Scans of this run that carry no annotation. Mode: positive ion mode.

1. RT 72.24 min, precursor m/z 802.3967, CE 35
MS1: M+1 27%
478.3405	4
538.3409	10
556.2730	91
568.4424	3
586.3559	24
604.2974	7
622.1819	6
640.4495	5
730.3687	9
748.3397	32
765.6442	5
766.2772	51
784.2370	100

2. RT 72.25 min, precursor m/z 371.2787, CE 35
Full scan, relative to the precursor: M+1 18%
178.9949	2
255.2425	2
261.3047	8
279.2077	35
297.2387	3
353.2520	100
362.3636	2

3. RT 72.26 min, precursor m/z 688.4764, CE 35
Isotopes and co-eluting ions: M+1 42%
284.3386	14
302.2648	100

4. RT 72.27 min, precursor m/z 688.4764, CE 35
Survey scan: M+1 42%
284.2164	22
302.3628	100
594.9345	3
671.7322	15

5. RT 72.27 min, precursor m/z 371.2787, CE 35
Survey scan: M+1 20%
179.0384	2
261.3043	8
279.2417	35
297.2433	3
353.2746	100

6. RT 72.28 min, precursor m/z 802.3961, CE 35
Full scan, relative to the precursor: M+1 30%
337.3404	4
478.1883	6
538.3754	13
556.3637	88
568.3262	4
586.2004	23
604.5353	6
622.2482	5
640.1292	5
718.2862	2
730.3984	7
748.2193	28
765.7357	3
766.3553	42
784.2104	100
784.8724	2

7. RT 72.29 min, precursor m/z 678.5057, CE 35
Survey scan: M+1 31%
302.0809	10
303.3732	16
304.3222	45
374.4580	8
440.5380	45
450.2775	26
468.5541	21
478.5687	42
496.7186	10
510.3568	44
537.3347	15
592.1461	12
604.3655	12
640.2037	22
660.2003	100
660.9288	44
661.5844	23

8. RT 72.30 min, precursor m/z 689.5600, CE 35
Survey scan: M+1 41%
284.2833	13
285.2850	4
302.2960	100
671.5286	7

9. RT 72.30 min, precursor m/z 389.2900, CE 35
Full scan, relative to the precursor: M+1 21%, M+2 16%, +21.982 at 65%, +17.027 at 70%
120.0883	3
145.8490	5
148.9817	3
173.2114	4
190.9572	2
233.9699	5
247.2682	2
264.1667	3
281.7039	10
283.0512	26
297.2857	5
299.1810	2
324.2725	3
329.2463	6
340.4024	4
342.2863	6
347.9109	4
353.4098	5
370.2694	29
371.4164	100
372.3074	6
380.2349	14

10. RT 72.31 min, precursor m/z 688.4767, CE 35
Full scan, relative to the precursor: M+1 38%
284.3383	17
285.1979	9
302.2809	100
303.3325	37
671.6080	7

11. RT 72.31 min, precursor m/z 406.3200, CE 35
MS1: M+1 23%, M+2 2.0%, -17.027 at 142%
276.1952	2
286.1502	5
339.2463	8
346.0280	6
353.3757	3
357.2621	11
371.2915	37
374.3567	2
387.6550	15
388.9591	100

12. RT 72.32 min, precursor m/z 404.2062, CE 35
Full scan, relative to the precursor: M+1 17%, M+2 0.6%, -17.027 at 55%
383.4287	3
385.2593	2
387.1794	100

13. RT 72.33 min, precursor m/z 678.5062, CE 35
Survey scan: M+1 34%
295.3468	16
357.3708	12
364.7331	86
410.1323	8
450.3882	100
457.9377	44
468.3085	37
493.4042	64
495.4844	33
659.6668	24
660.4738	11
661.5737	21

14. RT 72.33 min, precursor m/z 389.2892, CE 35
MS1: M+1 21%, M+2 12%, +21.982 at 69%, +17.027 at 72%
122.0342	4
127.9599	2
131.9796	8
139.1276	6
141.1200	9
145.9490	3
147.0001	8
173.0728	5
181.0388	3
184.9489	9
204.0659	9
228.1609	3
232.9832	15
255.2079	7
263.8282	9
265.0991	27
267.0784	2
273.9692	7
283.0696	5
300.0256	20
301.2017	14
313.3132	4
329.7383	29
352.3398	7
353.2705	18
370.4209	53
371.3011	100
372.3075	7
373.2996	4
380.4400	19

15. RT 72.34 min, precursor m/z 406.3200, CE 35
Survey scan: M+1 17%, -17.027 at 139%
184.0915	3
271.0109	2
275.0600	2
321.1454	3
343.1218	3
346.0552	13
353.2830	3
357.3368	14
360.4256	3
368.2125	6
369.3642	4
370.8103	20
375.1310	9
387.1615	4
389.1803	100

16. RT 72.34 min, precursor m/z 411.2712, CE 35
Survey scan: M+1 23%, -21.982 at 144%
281.2342	100
282.2724	3
291.9599	2
297.0481	2
321.1046	3
337.3873	22
341.2771	5
343.8869	2
351.3942	6
365.2818	3
375.2108	14
393.2946	27

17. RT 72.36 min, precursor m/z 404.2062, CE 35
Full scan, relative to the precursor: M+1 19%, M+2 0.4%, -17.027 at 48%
355.2043	7
386.4254	28
387.0697	100

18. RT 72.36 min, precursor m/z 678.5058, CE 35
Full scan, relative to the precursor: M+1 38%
227.1758	24
295.2147	14
297.3258	3
300.9453	7
302.1439	10
391.3056	4
422.6686	3
448.0303	9
450.3917	27
468.5452	26
478.4595	21
482.2921	10
495.7287	9
496.7684	17
505.7914	23
523.9695	24
525.3776	6
528.5435	5
537.2538	9
560.2272	27
567.6967	4
572.4286	36
577.1669	5
587.3527	17
599.3938	17
600.5319	16
615.0790	8
616.2230	23
619.7208	31
641.7696	11
643.2464	9
649.5636	8
659.4635	8
660.4791	100
661.4246	28
669.0635	14

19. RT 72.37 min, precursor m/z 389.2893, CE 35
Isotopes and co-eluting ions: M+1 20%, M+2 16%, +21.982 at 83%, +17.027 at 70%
132.0734	2
136.9600	4
159.1214	2
174.8434	3
224.9772	10
229.0781	6
246.8432	2
247.8959	8
251.1395	4
255.0175	7
263.1765	6
264.1341	14
282.1624	5
283.0944	10
295.8137	2
297.1615	15
299.0962	4
303.7097	12
311.2261	14
313.2281	5
324.6591	13
327.0127	13
340.3196	12
341.3040	2
344.7088	8
347.3996	11
353.3714	4
358.2025	3
370.4254	99
371.2816	100

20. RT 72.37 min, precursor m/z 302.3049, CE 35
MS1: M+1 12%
266.3127	4
284.2694	100

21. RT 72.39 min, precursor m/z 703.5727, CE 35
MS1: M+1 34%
302.1680	3
309.3674	11
542.5226	2
626.6190	3
627.4410	9
685.4826	100
686.5391	76

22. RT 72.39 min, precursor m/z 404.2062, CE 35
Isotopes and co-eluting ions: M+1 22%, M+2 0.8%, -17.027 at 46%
146.0191	3
337.1352	3
344.3715	2
355.2382	12
368.3166	2
385.8504	4
387.2154	100

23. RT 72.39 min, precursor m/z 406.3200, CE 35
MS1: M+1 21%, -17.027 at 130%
119.1424	3
124.1515	3
145.9300	7
156.0786	3
205.1457	2
210.1242	3
232.9480	3
251.1982	2
290.2598	2
306.1025	4
311.8522	4
327.3227	5
335.0498	4
341.9645	2
345.1950	7
355.9672	3
357.3117	27
371.2552	22
375.1413	9
385.2126	15
385.8544	3
387.3284	38
388.8552	100
397.2718	16

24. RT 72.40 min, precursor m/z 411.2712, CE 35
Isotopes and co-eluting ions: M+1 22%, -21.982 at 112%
153.0192	2
281.2857	100
337.3766	17
352.3558	3
370.3347	4
375.0240	3
393.3504	32
394.3225	5
402.4071	3

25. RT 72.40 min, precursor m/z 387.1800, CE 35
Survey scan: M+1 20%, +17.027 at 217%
118.9940	13
127.0186	8
136.9413	3
144.9539	6
171.1986	2
172.9455	3
223.1895	5
233.1078	28
241.2757	4
245.0366	14
255.1329	3
263.0207	46
265.1700	16
281.1158	100
283.1168	5
316.7328	4
333.1935	2
337.1917	3
343.3053	2
358.1502	2
368.3186	15
369.2482	15

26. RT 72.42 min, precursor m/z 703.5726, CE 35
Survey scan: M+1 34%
349.1616	3
563.5797	4
626.5276	8
644.0599	7
685.4867	100
686.5536	30

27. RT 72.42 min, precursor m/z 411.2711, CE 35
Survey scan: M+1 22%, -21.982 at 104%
196.8899	3
220.8307	4
265.0723	2
267.1949	6
279.2761	7
281.2001	100
374.9021	3
384.4093	4
393.3049	56
394.2751	3

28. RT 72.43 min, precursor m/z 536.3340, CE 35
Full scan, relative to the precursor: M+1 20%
184.0354	13
500.3948	10
518.4661	100

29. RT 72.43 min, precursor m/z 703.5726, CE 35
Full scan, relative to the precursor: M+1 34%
258.2534	8
435.0971	2
496.3189	2
523.3404	2
563.7725	10
569.4750	3
595.9848	5
615.0278	4
627.4951	7
686.5382	100
687.5446	39
688.2007	4

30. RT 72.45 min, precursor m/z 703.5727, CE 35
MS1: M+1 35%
314.2137	6
339.2822	5
596.4825	2
626.4593	6
685.5635	100

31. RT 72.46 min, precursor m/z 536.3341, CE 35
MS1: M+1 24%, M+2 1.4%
184.0948	12
500.3909	15
518.4092	100

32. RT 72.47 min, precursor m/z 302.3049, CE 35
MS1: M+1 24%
266.3146	4
284.2540	100

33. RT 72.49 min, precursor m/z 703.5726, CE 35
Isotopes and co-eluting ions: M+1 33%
266.7459	3
314.1707	3
364.3372	16
561.5028	4
626.3206	6
685.4940	100

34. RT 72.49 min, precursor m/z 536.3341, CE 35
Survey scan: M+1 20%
184.0712	16
500.3741	9
518.3569	100

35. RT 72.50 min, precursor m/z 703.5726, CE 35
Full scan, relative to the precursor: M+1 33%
318.6601	13
447.4368	15
448.4537	10
504.7220	5
506.5380	5
561.1758	9
616.6431	12
628.3159	20
686.4387	100
687.4940	54
688.2879	13

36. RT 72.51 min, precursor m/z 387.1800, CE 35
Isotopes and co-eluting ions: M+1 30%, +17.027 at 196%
116.9191	2
118.9105	14
127.0505	7
128.9674	2
136.9529	3
202.7750	5
211.0741	4
214.8235	5
223.2515	3
232.8890	13
244.8911	20
253.1028	5
254.9489	7
262.9468	66
265.1612	32
279.1389	2
281.1033	100
295.2805	6
303.1502	4
315.1677	3
325.3793	3
328.3758	2
337.2743	9
338.3735	3
341.3242	9
345.9378	4
350.2143	6
351.1482	3
366.3234	4
369.2588	34

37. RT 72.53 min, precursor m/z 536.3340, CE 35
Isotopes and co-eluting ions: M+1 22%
184.0404	21
185.2109	3
364.1711	3
393.2617	3
413.1183	5
500.5032	12
501.4128	2
518.4133	85
519.4349	100
527.9944	14

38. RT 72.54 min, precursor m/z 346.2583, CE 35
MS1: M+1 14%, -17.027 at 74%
154.8054	2
169.1555	2
173.0641	5
183.2037	3
187.1066	3
190.9001	4
199.0067	4
207.1171	3
209.0857	13
219.0453	2
229.0588	4
235.2658	6
241.0908	10
245.0948	2
256.8495	2
275.2900	33
279.2195	4
293.3336	100
297.1921	5
300.2080	3
311.2436	25
315.0402	6
327.9947	27
329.0946	20
336.7692	16

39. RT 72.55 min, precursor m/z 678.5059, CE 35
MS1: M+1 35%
341.8098	76
450.2333	100
644.2470	85

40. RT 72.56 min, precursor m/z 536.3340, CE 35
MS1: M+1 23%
184.0606	17
412.3221	2
500.4388	9
501.5079	3
518.3856	100
519.4409	68

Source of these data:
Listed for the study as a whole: food metagenome, blank sample
Instrument: LTQ-FT (Thermo Fisher Scientific)
Sample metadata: organism: food metagenome; food: Bread
Project: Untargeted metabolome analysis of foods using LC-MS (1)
